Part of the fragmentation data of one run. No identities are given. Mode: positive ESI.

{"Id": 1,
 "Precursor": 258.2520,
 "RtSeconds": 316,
 "peaks": [[58.0716,6],[62.0600,20],[71.0877,32],[72.0466,100],[73.0527,10],[85.1030,37],[86.0698,12],[86.1002,7],[91.0582,6],[96.0798,8],[100.0767,8],[118.0458,6],[202.0881,8],[212.2460,53],[218.9590,18],[224.1037,9],[230.2546,79],[240.2397,38]]}

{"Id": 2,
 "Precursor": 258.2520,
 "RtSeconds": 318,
 "peaks": [[62.0622,11],[71.0902,18],[72.0478,100],[85.1066,27],[96.0828,6],[131.0978,6],[159.1013,8],[182.9244,9],[198.9368,12],[203.9015,6],[212.2453,79],[213.2464,18],[225.9064,28],[230.2562,79],[231.2602,29],[240.2435,33],[241.2442,21],[255.0987,6]]}

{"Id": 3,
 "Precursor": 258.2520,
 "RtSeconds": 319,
 "peaks": [[71.0861,6],[72.0474,100],[74.0676,6],[85.1027,10],[86.0651,9],[91.0581,8],[115.0545,8],[136.9422,10],[140.0525,12],[183.0738,11],[200.9277,6],[204.1448,10],[212.2436,71],[230.2539,57],[230.9581,9],[231.2521,11],[239.2921,12],[240.2371,28]]}

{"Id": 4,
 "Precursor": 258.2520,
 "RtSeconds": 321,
 "peaks": [[71.0907,24],[72.0417,24],[72.0481,100],[73.0525,11],[85.1057,10],[86.0617,16],[136.9378,19],[140.0524,12],[145.0084,7],[189.1199,8],[198.9303,15],[200.9296,19],[204.1476,19],[212.2440,46],[213.2483,11],[230.2535,28],[231.2616,19],[240.2421,7]]}

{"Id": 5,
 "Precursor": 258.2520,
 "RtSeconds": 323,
 "peaks": [[65.0385,7],[71.0865,9],[72.0473,100],[72.0673,7],[85.0994,24],[90.0603,11],[97.0295,8],[97.0982,10],[128.0768,6],[138.9573,16],[140.0512,9],[200.9293,6],[212.2442,48],[213.2468,7],[215.0973,9],[230.2556,42],[231.2561,9],[240.2382,30]]}

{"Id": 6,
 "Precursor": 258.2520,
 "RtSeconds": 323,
 "peaks": [[57.0745,7],[71.0902,22],[72.0472,100],[72.0906,9],[73.0536,9],[85.1033,6],[128.0560,12],[140.0559,34],[140.9696,12],[141.0397,9],[144.0094,6],[175.0596,10],[196.0678,24],[212.2416,52],[212.2536,13],[230.2534,72],[240.2427,54],[240.2669,11]]}

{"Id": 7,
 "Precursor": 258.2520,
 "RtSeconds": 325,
 "peaks": [[58.0741,8],[72.0486,100],[102.0595,8],[103.0527,8],[107.0904,7],[113.0441,11],[136.9374,8],[140.0548,27],[141.0631,15],[200.9329,7],[212.0184,7],[212.2405,21],[212.2531,14],[212.2596,6],[230.2591,65],[231.2655,21],[240.2528,11],[241.2427,9]]}

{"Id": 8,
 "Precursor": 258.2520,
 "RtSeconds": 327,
 "peaks": [[57.0734,7],[71.0883,30],[72.0461,68],[73.0500,9],[85.1047,33],[107.0635,7],[119.0623,17],[120.9556,7],[127.0645,7],[140.0550,28],[143.0628,19],[173.0958,12],[198.9369,12],[212.2382,36],[230.2603,100],[231.2581,18],[240.2361,28],[241.2416,12]]}

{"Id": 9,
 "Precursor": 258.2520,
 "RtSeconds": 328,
 "peaks": [[69.0743,6],[71.0900,10],[72.0477,52],[84.0947,4],[85.1038,15],[91.0594,4],[96.0881,5],[105.0773,8],[128.0738,5],[134.1108,4],[138.9592,4],[140.0571,15],[191.0889,4],[212.2454,75],[212.2601,16],[230.2547,100],[240.2345,52],[241.2477,7]]}

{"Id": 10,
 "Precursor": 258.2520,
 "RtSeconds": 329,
 "peaks": [[62.0663,6],[72.0496,100],[79.0655,6],[85.1061,18],[95.0341,6],[113.0420,15],[118.9220,6],[128.1128,6],[140.0540,13],[183.0057,9],[186.0321,6],[199.9391,6],[212.2452,60],[230.2533,80],[231.2616,15],[240.0105,6],[240.2416,68],[241.2441,9]]}

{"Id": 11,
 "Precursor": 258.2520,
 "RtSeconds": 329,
 "peaks": [[57.0730,13],[58.0779,15],[62.0630,13],[71.0875,14],[72.0481,74],[82.0737,15],[83.0910,6],[86.1146,22],[113.0459,8],[138.9539,10],[140.9581,6],[200.9312,15],[212.2339,10],[212.2455,42],[213.2466,15],[230.2543,100],[231.2560,18],[240.2396,92]]}

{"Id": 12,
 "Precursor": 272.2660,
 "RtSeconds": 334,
 "peaks": [[87.0473,7],[91.0555,5],[101.0396,4],[128.0512,3],[131.9263,4],[133.0041,6],[133.0442,7],[140.0564,23],[148.0923,4],[149.9293,4],[173.0338,3],[212.0210,5],[212.2445,29],[213.2536,6],[230.2534,100],[231.2637,8],[240.0118,17],[254.2614,6]]}

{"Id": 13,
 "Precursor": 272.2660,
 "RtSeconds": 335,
 "peaks": [[71.0889,7],[86.0656,11],[87.0464,6],[89.0446,2],[113.0412,2],[140.0572,6],[144.0470,3],[148.0871,2],[150.9159,4],[179.1127,5],[212.2415,38],[213.2430,8],[230.2569,100],[231.2578,14],[232.2722,3],[236.2990,4],[240.0150,4],[254.2585,5]]}

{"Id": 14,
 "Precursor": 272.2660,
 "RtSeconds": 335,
 "peaks": [[71.0922,3],[85.1074,2],[86.0651,3],[87.0491,14],[115.0573,2],[140.0520,8],[156.0549,2],[165.9339,3],[168.0483,2],[187.0188,2],[202.0071,7],[212.2438,19],[213.2486,6],[230.2558,100],[231.2554,10],[240.0146,6],[254.2574,6],[255.2599,3]]}

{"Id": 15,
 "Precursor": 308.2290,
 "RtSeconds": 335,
 "peaks": [[114.0538,2],[116.0755,1],[192.8781,4],[207.8789,2],[207.8927,2],[208.8740,2],[209.8801,100],[210.8816,27],[216.9466,3],[227.8914,20],[228.8924,9],[229.9093,1],[230.8932,1],[245.8918,3],[245.9048,3],[245.9115,2],[250.9076,4],[268.9167,5]]}

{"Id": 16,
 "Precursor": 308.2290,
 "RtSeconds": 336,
 "peaks": [[77.0451,2],[144.0516,2],[207.8845,2],[207.8952,4],[208.8736,2],[209.8801,100],[210.1098,4],[210.8853,27],[211.8741,2],[211.8817,2],[225.8953,4],[227.8938,36],[228.8952,4],[229.9014,2],[245.9067,2],[250.9084,6],[251.9135,2],[268.9212,3]]}

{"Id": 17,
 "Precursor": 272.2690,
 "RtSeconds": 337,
 "peaks": [[57.0737,2],[71.0902,3],[86.0618,3],[87.0471,14],[87.1075,2],[140.0530,5],[147.9067,2],[172.0273,3],[184.0244,3],[185.0031,2],[212.2451,30],[213.2480,3],[230.0269,2],[230.2556,100],[231.2577,15],[232.2437,3],[235.1712,2],[254.2549,6]]}

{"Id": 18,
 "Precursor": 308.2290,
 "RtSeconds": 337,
 "peaks": [[192.8715,3],[207.8867,4],[209.8802,100],[209.9086,2],[210.0163,3],[210.8814,16],[211.8748,4],[227.8928,24],[228.8939,5],[229.8889,1],[240.2368,3],[243.9063,2],[245.9051,7],[250.8998,3],[250.9122,4],[263.9073,2],[268.9203,3],[292.1405,2]]}

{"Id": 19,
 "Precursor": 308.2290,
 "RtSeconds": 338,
 "peaks": [[120.9621,3],[157.2062,1],[168.9650,2],[192.8764,6],[207.8813,5],[208.8804,2],[209.8795,100],[210.8875,15],[211.8789,3],[225.9009,3],[226.9028,1],[227.8914,34],[228.8919,3],[229.8945,5],[245.8988,7],[250.9055,2],[251.0090,2],[268.9173,6]]}

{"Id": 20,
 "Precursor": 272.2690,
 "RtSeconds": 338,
 "peaks": [[71.0911,8],[74.0612,4],[85.1063,10],[86.0626,4],[87.0485,9],[95.0880,3],[132.9061,4],[140.0543,4],[212.2245,6],[212.2463,29],[213.2434,3],[213.2576,3],[215.0894,4],[230.2556,100],[231.2417,3],[231.2615,7],[254.2427,4],[254.2578,6]]}

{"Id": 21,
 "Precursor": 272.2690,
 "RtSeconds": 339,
 "peaks": [[57.0744,3],[71.0895,6],[85.1074,3],[86.0616,4],[87.0489,11],[115.0675,3],[140.0518,3],[147.9090,4],[166.9326,3],[172.0290,2],[173.0359,4],[212.0179,3],[212.2434,38],[213.2482,6],[214.2552,3],[230.2558,100],[231.2633,10],[254.2625,4]]}

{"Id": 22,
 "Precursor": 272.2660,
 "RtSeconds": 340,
 "peaks": [[86.0648,4],[86.0752,6],[87.0516,16],[116.0523,6],[119.0925,4],[121.0733,4],[130.0333,4],[134.9053,5],[148.0229,4],[150.9249,5],[151.9201,4],[198.0190,4],[209.8795,5],[212.2464,22],[230.2565,100],[231.2506,6],[240.0172,9],[254.2509,9]]}

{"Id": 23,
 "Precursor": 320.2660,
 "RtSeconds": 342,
 "peaks": [[91.0623,100],[93.0734,39],[109.1069,85],[117.0638,43],[117.0730,43],[131.0893,43],[146.9140,38],[155.0904,49],[167.9252,43],[189.1210,77],[196.0848,61],[213.1260,43],[220.8492,46],[252.0184,49],[261.1742,49],[264.2776,57],[278.8879,75],[281.2349,51]]}

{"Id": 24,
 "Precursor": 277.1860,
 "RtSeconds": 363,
 "peaks": [[107.0541,14],[107.0909,12],[123.0574,11],[129.0758,17],[132.9073,63],[133.9164,100],[142.1205,14],[149.9121,68],[150.9076,13],[150.9213,41],[151.9261,20],[164.0860,14],[167.9249,28],[173.0614,25],[179.1150,42],[213.9283,11],[235.1761,88],[236.1802,19]]}

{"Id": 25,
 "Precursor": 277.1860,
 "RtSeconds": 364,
 "peaks": [[93.0733,13],[107.0499,16],[132.9101,44],[133.9177,100],[134.9136,14],[149.9118,73],[150.9177,46],[151.9255,22],[153.0722,13],[163.0849,22],[167.9241,14],[168.9241,15],[179.1118,60],[180.1147,12],[216.9450,16],[217.1663,28],[219.1514,20],[235.1828,53]]}

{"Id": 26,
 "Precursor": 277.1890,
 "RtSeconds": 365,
 "peaks": [[91.0574,13],[116.0696,10],[117.0674,11],[129.0727,16],[132.9108,55],[133.9160,48],[134.9037,10],[147.0803,15],[149.9105,50],[150.9201,37],[151.9220,28],[167.9241,20],[179.1087,44],[180.1152,17],[219.1442,17],[235.1748,100],[235.1874,30],[236.1800,12]]}

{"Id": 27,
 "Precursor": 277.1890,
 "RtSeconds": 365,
 "peaks": [[117.0734,12],[131.0890,15],[132.9118,63],[133.9162,100],[136.8988,12],[149.9119,35],[150.9069,25],[150.9199,13],[167.9255,16],[173.1042,14],[179.1132,90],[180.1149,17],[201.0611,19],[219.1372,22],[219.9261,15],[235.1804,71],[236.1859,13],[237.1763,13]]}

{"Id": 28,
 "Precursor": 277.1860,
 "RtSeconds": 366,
 "peaks": [[117.0751,18],[132.9085,67],[133.9191,31],[134.9184,36],[141.0813,17],[149.9115,63],[150.9209,56],[151.9262,43],[163.0658,33],[163.0848,21],[167.9252,18],[168.9310,16],[179.1119,100],[180.1196,17],[198.9388,41],[217.1647,15],[219.1445,33],[235.1751,94]]}

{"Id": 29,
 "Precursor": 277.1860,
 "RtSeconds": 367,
 "peaks": [[77.0422,21],[95.0516,12],[123.0484,14],[132.9084,36],[133.9185,41],[149.9121,100],[150.9179,35],[151.9260,27],[167.9223,62],[169.1052,23],[179.1086,60],[180.1247,14],[195.9258,16],[201.0551,29],[217.1732,16],[219.1443,12],[235.1759,19],[236.8961,32]]}

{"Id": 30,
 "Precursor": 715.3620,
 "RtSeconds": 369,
 "peaks": [[123.1202,7],[139.0818,8],[141.1313,9],[167.0750,18],[209.0235,8],[255.0936,10],[273.1037,12],[373.2558,8],[377.2134,7],[382.1270,13],[395.2118,33],[399.1247,9],[413.2157,13],[447.2622,18],[483.2660,100],[484.2712,34],[627.3218,26],[715.3649,88]]}

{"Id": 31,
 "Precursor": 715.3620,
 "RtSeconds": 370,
 "peaks": [[127.0485,9],[150.0227,12],[227.1971,6],[237.0816,5],[239.0897,5],[273.0971,8],[307.1696,8],[355.2165,21],[382.2032,10],[395.2129,21],[396.2247,12],[429.1384,5],[483.2663,100],[484.2728,36],[485.2711,6],[557.2020,8],[627.3021,8],[715.3649,63]]}

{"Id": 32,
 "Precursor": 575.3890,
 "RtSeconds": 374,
 "peaks": [[129.0639,1],[129.0726,1],[145.0730,1],[169.0653,1],[192.1414,1],[222.1519,1],[251.0898,1],[282.2967,1],[298.1410,1],[349.1950,1],[364.8486,1],[375.2141,3],[402.1313,1],[409.2335,1],[474.8239,1],[553.2106,1],[563.0820,1],[575.3891,100]]}

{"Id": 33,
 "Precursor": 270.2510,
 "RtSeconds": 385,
 "peaks": [[70.0670,8],[79.0632,5],[81.0715,6],[83.0907,5],[85.1035,6],[88.0788,100],[89.0813,19],[95.0872,9],[141.0805,4],[145.9409,4],[146.0759,4],[160.0964,4],[171.1054,4],[226.0798,4],[228.2417,11],[233.1020,4]]}

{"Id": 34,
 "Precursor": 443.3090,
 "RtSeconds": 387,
 "peaks": [[88.0239,12],[115.0585,7],[115.1047,9],[132.0520,12],[143.0878,11],[145.1066,18],[157.1028,30],[159.0633,10],[169.1091,14],[173.1327,35],[179.0956,8],[183.1235,9],[197.1365,8],[223.1640,7],[243.1310,8],[251.1969,8],[272.1548,9],[443.3080,100]]}

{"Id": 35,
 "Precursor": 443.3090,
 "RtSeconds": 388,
 "peaks": [[105.0724,6],[108.0579,9],[115.0594,12],[129.0787,26],[131.0884,12],[142.0861,28],[143.0966,15],[147.1277,11],[179.0893,9],[183.1047,29],[193.1138,12],[208.1459,8],[241.1331,9],[270.8830,10],[307.1938,8],[347.8391,10],[367.8308,7],[443.3130,100]]}

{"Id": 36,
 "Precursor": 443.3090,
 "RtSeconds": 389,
 "peaks": [[91.0609,12],[105.0781,13],[107.0909,15],[113.0612,12],[114.0407,10],[131.0974,20],[135.0853,9],[137.1380,9],[143.0950,17],[145.1027,9],[147.1152,8],[159.0558,14],[180.0969,8],[183.1254,13],[261.1295,12],[289.1260,25],[349.8150,11],[443.3146,100]]}

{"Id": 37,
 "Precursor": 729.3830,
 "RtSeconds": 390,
 "peaks": [[86.1032,3],[167.0387,4],[167.0793,5],[237.0786,5],[255.0857,11],[255.1741,3],[273.1062,20],[325.1363,9],[409.2363,13],[410.2382,3],[476.3295,3],[497.2852,69],[498.2889,10],[541.5627,3],[641.3481,6],[657.7305,4],[727.4764,3],[729.3833,100]]}

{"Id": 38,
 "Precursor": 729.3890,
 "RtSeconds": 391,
 "peaks": [[109.0289,4],[167.0730,4],[237.0878,9],[255.0948,16],[256.0956,6],[273.1065,10],[295.3312,5],[325.1383,21],[326.1413,13],[377.1127,5],[409.2365,18],[409.2690,4],[479.2846,4],[497.2846,100],[498.2909,13],[523.1959,5],[537.5811,5],[591.1130,5]]}

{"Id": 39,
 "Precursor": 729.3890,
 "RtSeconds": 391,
 "peaks": [[81.0771,6],[98.0620,6],[140.0898,6],[168.0814,6],[194.1209,8],[255.0940,10],[273.1077,13],[274.1030,16],[325.1397,12],[347.1728,6],[409.2314,28],[416.6891,6],[455.1495,7],[497.2846,100],[498.2872,38],[642.3776,6],[654.7212,16],[729.3884,78]]}

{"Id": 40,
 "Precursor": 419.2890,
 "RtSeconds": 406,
 "peaks": [[79.0578,4],[88.0770,4],[106.0789,4],[120.0793,10],[127.0432,5],[129.9750,4],[152.1214,5],[157.1047,9],[181.1074,4],[215.0402,4],[227.8963,5],[258.9024,4],[273.1372,4],[274.8616,4],[280.8642,4],[293.1450,17],[353.3007,11],[419.2874,100]]}

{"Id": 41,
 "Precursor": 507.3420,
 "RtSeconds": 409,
 "peaks": [[111.0444,2],[112.0531,1],[126.0746,2],[127.0324,3],[139.0791,2],[142.0601,4],[155.0741,2],[159.0868,1],[171.0658,6],[215.1062,2],[243.1099,1],[381.2050,6],[390.7849,5],[420.1544,2],[421.2291,14],[422.2429,3],[423.2406,3],[507.3445,100]]}

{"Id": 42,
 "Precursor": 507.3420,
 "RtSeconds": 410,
 "peaks": [[83.0147,2],[110.0344,1],[112.0525,3],[142.0627,2],[142.0708,1],[155.0812,2],[170.0968,4],[221.1192,3],[243.1354,1],[248.0947,1],[259.1164,3],[338.2565,2],[381.2031,2],[421.2130,2],[421.2324,11],[437.2588,2],[487.9823,2],[507.3428,100]]}

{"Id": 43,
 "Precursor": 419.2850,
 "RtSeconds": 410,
 "peaks": [[71.0168,5],[79.0547,13],[97.0291,6],[113.0516,5],[119.0528,5],[125.0824,6],[155.0724,5],[179.0895,5],[179.1227,7],[192.1699,7],[199.1006,6],[230.2468,5],[256.0356,5],[337.8748,5],[360.8384,8],[361.2195,5],[376.3159,10],[419.2904,100]]}

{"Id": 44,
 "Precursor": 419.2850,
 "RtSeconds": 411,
 "peaks": [[83.0145,10],[84.0157,5],[91.0586,24],[112.0566,9],[142.0677,5],[142.0877,5],[155.0708,10],[161.1088,5],[169.1016,11],[171.0603,5],[171.0707,7],[199.1108,10],[293.1483,15],[303.8683,4],[333.1885,4],[334.3281,5],[374.3099,9],[419.2912,100]]}

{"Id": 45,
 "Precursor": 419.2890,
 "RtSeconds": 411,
 "peaks": [[81.0312,4],[91.0553,15],[111.0485,6],[112.0559,9],[142.0643,4],[143.0901,6],[150.9995,5],[151.0222,3],[155.0992,6],[174.8269,6],[269.8126,4],[293.1524,6],[315.8280,3],[320.8621,5],[333.1636,8],[333.1839,6],[374.3070,5],[419.2865,100]]}

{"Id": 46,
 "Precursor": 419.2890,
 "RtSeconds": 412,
 "peaks": [[91.0571,37],[95.0864,7],[98.0359,2],[121.0147,2],[142.0639,6],[171.0623,11],[171.0765,2],[181.1137,8],[184.9556,8],[186.9516,4],[205.1173,3],[240.2494,2],[293.1434,7],[342.0458,2],[359.1926,2],[362.8761,2],[374.3030,2],[419.2861,100]]}

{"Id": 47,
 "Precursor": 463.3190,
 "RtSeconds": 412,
 "peaks": [[93.0681,2],[98.0387,3],[111.0472,11],[121.0986,1],[127.0432,4],[166.0776,2],[182.1192,2],[199.1014,5],[209.1385,1],[215.0927,2],[259.9106,2],[337.1747,3],[338.1688,2],[347.8347,2],[348.8240,3],[377.2100,7],[405.1101,2],[463.3150,100]]}

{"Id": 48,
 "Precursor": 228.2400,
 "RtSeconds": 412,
 "peaks": [[100.0763,4],[102.0940,11],[105.0371,4],[116.1106,25],[129.0806,5],[130.9100,5],[135.1462,4],[144.1416,9],[155.0884,4],[168.9583,4],[181.1136,4],[228.2404,100]]}

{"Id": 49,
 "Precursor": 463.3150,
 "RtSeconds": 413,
 "peaks": [[71.0157,4],[107.0896,1],[109.1008,1],[111.0477,2],[127.0401,3],[142.0608,2],[167.0948,1],[181.1117,2],[186.0928,2],[204.1194,3],[209.1473,2],[211.1639,2],[213.1776,2],[215.0990,2],[337.1693,6],[377.2076,11],[378.2112,4],[463.3138,100]]}

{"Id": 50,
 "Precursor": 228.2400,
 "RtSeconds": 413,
 "peaks": [[67.0581,10],[72.0480,33],[72.0837,5],[74.0624,5],[87.0742,14],[95.0895,14],[100.0795,14],[100.9362,12],[100.9615,10],[102.0959,21],[116.1059,46],[130.1247,5],[141.0660,10],[144.1466,5],[158.0846,5],[183.0961,8],[198.9240,6],[228.2384,100]]}

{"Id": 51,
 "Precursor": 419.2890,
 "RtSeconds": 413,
 "peaks": [[83.0201,2],[91.0584,36],[112.0533,2],[115.0626,2],[121.0173,3],[142.0644,7],[155.0716,4],[184.9548,2],[256.0260,3],[264.9991,2],[288.0031,3],[293.1490,6],[333.1807,5],[334.1803,3],[342.2727,2],[347.2029,2],[357.0186,4],[419.2878,100]]}

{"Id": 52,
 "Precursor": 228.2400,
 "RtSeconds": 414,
 "peaks": [[95.0923,7],[100.0793,15],[102.1019,4],[116.1134,13],[119.0942,4],[127.9464,4],[130.0844,5],[130.1269,19],[136.9571,3],[144.1429,12],[145.0700,5],[145.1363,3],[147.0244,3],[148.0899,5],[156.0964,4],[172.0957,4],[183.1414,6],[228.2393,100]]}

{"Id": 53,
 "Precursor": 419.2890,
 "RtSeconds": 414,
 "peaks": [[91.0598,36],[92.0619,2],[112.0525,2],[127.0405,2],[142.0622,2],[155.0735,2],[184.9395,3],[186.9548,2],[202.9693,2],[258.0084,12],[293.1429,8],[294.1451,2],[333.1732,2],[347.1751,4],[359.2934,2],[374.3156,2],[376.3227,2],[419.2891,100]]}

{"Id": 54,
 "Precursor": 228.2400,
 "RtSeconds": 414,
 "peaks": [[67.0588,5],[70.0687,6],[72.0423,4],[73.0483,4],[87.0701,4],[95.0893,4],[97.0730,4],[100.0791,15],[101.0849,5],[102.0959,37],[116.1083,4],[130.0758,4],[130.1283,28],[136.9515,5],[139.1211,5],[142.1239,15],[154.0685,4],[228.2417,100]]}

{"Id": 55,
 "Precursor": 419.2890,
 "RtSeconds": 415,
 "peaks": [[91.0592,18],[98.0401,2],[111.0426,2],[121.0103,1],[142.0643,3],[155.0731,3],[184.9516,4],[186.9566,2],[202.9657,2],[292.1401,2],[293.1443,11],[294.1476,2],[333.1782,3],[334.1719,2],[347.1946,2],[374.3174,2],[380.0733,2],[419.2895,100]]}

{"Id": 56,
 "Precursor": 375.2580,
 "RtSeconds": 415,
 "peaks": [[71.0909,10],[111.0462,8],[121.0384,6],[121.1076,7],[131.0986,7],[147.0627,7],[153.0713,5],[157.0694,6],[161.0570,6],[171.0850,6],[174.0648,15],[195.1329,7],[246.1534,9],[276.9144,11],[290.8682,6],[304.1749,6],[356.8671,10],[375.2592,100]]}

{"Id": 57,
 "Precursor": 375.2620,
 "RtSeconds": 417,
 "peaks": [[79.0596,2],[83.0171,4],[84.0866,2],[95.0546,3],[125.8832,3],[127.0396,2],[141.0715,5],[144.0891,2],[172.1248,2],[177.0708,10],[177.1053,2],[189.0422,2],[234.8312,3],[248.1195,2],[249.1189,15],[284.1321,3],[338.8509,5],[375.2609,100]]}

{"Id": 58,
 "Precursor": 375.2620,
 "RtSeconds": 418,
 "peaks": [[121.0272,5],[141.0592,2],[145.1149,5],[157.0691,4],[183.0753,2],[185.1022,5],[191.0826,2],[202.0511,2],[205.0937,5],[230.2470,4],[234.8323,3],[248.0967,2],[249.1113,19],[250.1192,4],[289.1494,8],[313.1997,2],[333.2301,2],[375.2576,100]]}

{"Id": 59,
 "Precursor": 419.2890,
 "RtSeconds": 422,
 "peaks": [[111.0460,7],[112.0501,5],[118.0501,2],[135.0299,2],[142.0659,6],[147.0815,2],[149.0265,2],[155.0775,3],[159.1227,3],[231.1106,4],[247.1136,2],[281.1723,2],[293.1442,16],[320.1712,3],[334.1678,2],[347.1791,4],[401.0763,2],[419.2862,100]]}

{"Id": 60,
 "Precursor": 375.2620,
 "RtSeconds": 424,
 "peaks": [[95.0457,4],[100.9648,4],[105.0428,10],[119.0905,4],[127.0437,4],[146.0993,4],[147.1248,4],[149.1006,5],[206.8860,4],[207.9128,4],[211.0105,4],[221.0306,5],[230.2904,4],[238.0726,4],[249.1184,8],[317.2540,7],[331.1776,4],[375.2659,100]]}

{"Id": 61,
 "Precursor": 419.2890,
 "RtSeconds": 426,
 "peaks": [[55.0609,3],[111.0513,6],[116.0457,23],[155.0739,10],[161.1025,4],[175.0526,5],[225.2009,3],[230.1304,3],[233.1497,3],[242.1340,6],[292.1377,16],[293.1328,18],[294.1483,7],[325.2297,4],[330.2862,5],[369.0365,4],[374.3127,19],[419.2870,100]]}

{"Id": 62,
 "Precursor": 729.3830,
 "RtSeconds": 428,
 "peaks": [[95.0898,11],[97.0311,14],[149.0201,7],[209.1240,29],[249.1641,14],[255.0928,14],[256.1034,8],[387.2534,8],[400.1451,9],[409.2322,21],[497.2848,77],[498.2727,11],[498.3082,21],[641.3290,20],[642.3402,7],[654.7269,9],[675.7488,12],[729.3863,100]]}

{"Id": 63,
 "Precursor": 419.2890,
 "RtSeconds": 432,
 "peaks": [[77.0423,18],[95.0874,7],[118.0727,9],[121.1094,7],[133.0928,5],[155.0696,5],[166.1626,5],[171.0743,5],[209.1516,5],[225.2284,8],[249.0503,5],[257.9671,6],[293.1505,6],[294.1497,6],[312.8848,6],[336.8792,5],[374.3080,18],[419.2897,100]]}

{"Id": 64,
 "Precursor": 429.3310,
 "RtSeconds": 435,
 "peaks": [[95.0891,4],[97.9805,6],[131.0894,4],[139.0412,4],[151.1008,5],[155.0968,5],[170.1698,4],[211.1602,6],[248.1775,4],[310.3194,6],[320.2221,4],[325.3360,9],[330.8348,9],[347.8269,17],[348.8299,6],[352.8333,4],[368.4340,5],[429.3354,100]]}

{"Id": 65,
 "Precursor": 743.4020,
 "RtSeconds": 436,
 "peaks": [[97.0332,11],[169.0872,4],[216.0053,4],[221.0873,4],[269.1119,8],[287.2041,6],[325.1321,6],[409.2391,17],[441.3150,4],[450.2413,8],[497.2889,60],[498.2774,23],[498.3010,6],[498.3210,4],[528.7468,4],[571.2435,6],[610.1041,4],[743.4009,100]]}

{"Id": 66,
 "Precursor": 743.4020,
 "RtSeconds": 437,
 "peaks": [[155.0847,7],[163.9094,16],[167.0376,6],[181.0896,10],[218.8667,7],[237.0776,5],[269.1080,7],[303.1689,7],[331.1639,9],[375.3203,5],[388.0746,6],[390.0938,10],[497.2874,62],[498.2904,17],[501.3074,5],[511.3188,6],[644.4596,8],[743.3946,100]]}

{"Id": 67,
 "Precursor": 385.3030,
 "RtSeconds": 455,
 "peaks": [[79.0644,50],[79.0878,5],[104.9694,6],[112.0810,5],[116.0716,9],[121.0719,5],[130.0770,6],[130.0862,5],[135.1245,5],[143.0719,5],[143.0869,5],[224.1395,6],[256.1483,5],[265.1870,5],[287.8646,39],[289.8420,6],[385.3011,100]]}

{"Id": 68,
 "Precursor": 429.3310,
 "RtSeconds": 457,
 "peaks": [[120.9833,3],[123.0016,3],[171.1214,3],[189.1633,2],[214.9182,2],[220.0883,3],[241.0886,3],[297.1126,4],[300.0854,2],[302.0014,5],[302.0742,3],[330.8345,2],[349.8312,4],[366.8427,2],[388.0243,3],[388.0846,2],[414.3450,4],[429.3304,100]]}

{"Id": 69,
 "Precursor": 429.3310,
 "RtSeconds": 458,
 "peaks": [[83.0908,14],[99.0596,7],[100.1173,7],[105.0707,8],[109.1035,9],[131.0526,8],[138.9922,7],[154.0847,7],[189.1046,29],[209.1440,7],[218.0999,7],[252.2358,7],[285.0313,7],[312.1749,8],[330.8181,9],[347.8352,11],[387.0361,8],[429.3345,100]]}

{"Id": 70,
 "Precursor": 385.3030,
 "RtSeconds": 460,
 "peaks": [[105.0730,3],[109.1072,5],[120.0889,3],[149.0494,3],[249.1726,3],[258.9108,3],[268.8587,5],[271.2342,12],[276.9120,3],[287.8676,3],[288.7529,4],[288.8661,3],[289.8403,4],[345.2512,6],[348.2994,5],[385.3017,100]]}

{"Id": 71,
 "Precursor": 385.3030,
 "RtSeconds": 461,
 "peaks": [[111.0430,6],[121.0687,6],[146.1055,5],[157.1020,5],[158.0724,6],[188.1125,5],[192.9250,5],[194.2058,5],[206.1108,5],[207.1289,6],[219.1919,7],[226.0891,5],[270.8418,12],[287.8590,5],[289.8685,13],[305.8736,5],[340.8612,5],[385.3022,100]]}

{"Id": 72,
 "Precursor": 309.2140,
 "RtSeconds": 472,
 "peaks": [[107.0886,2],[115.0953,2],[137.0993,2],[150.9235,2],[161.1154,4],[174.0827,3],[188.9359,3],[192.8799,3],[209.8813,100],[210.8828,19],[210.9467,5],[211.8829,14],[220.1321,2],[227.8900,37],[228.8898,5],[231.1696,6],[247.8914,2],[250.9070,6]]}

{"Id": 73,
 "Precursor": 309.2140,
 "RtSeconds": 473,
 "peaks": [[80.9806,2],[91.0547,5],[119.0682,3],[188.0132,2],[188.0423,2],[192.9912,3],[209.8806,100],[210.8819,10],[211.8774,5],[225.8969,2],[226.9081,3],[227.8931,36],[228.8798,3],[228.9009,4],[229.8831,2],[245.8994,4],[245.9523,4],[250.9199,2]]}

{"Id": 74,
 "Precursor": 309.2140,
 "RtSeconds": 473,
 "peaks": [[72.0866,3],[116.0373,3],[135.0559,3],[178.9689,3],[181.0857,3],[191.8667,5],[193.8911,3],[208.8816,3],[208.9730,3],[209.8821,100],[210.8232,11],[210.8867,20],[211.8802,24],[227.8901,8],[227.9034,3],[229.0246,7],[240.0917,5],[268.2798,4]]}
